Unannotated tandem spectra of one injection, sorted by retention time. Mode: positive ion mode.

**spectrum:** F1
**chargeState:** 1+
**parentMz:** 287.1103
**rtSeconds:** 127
m/z	Abundance [%]
69.034	1.3
113.060	23.4
114.063	1.3
287.110	100.0
END

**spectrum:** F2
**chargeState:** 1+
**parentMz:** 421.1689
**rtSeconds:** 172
m/z	Abundance [%]
232.986	2.1
301.125	1.0
361.147	10.8
362.151	1.6
421.168	100.0
END

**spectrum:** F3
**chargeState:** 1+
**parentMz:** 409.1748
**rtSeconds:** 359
m/z	Abundance [%]
57.070	1.5
104.107	0.8
184.073	1.3
251.125	0.5
409.175	100.0
END

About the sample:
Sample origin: Baboon
Acquired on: Q Exactive
Preparation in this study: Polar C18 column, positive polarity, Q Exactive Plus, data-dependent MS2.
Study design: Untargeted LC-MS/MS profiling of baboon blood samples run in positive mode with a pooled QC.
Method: Polar C18, positive polarity, Q Exactive Plus, ddMS2
Material: blood
Data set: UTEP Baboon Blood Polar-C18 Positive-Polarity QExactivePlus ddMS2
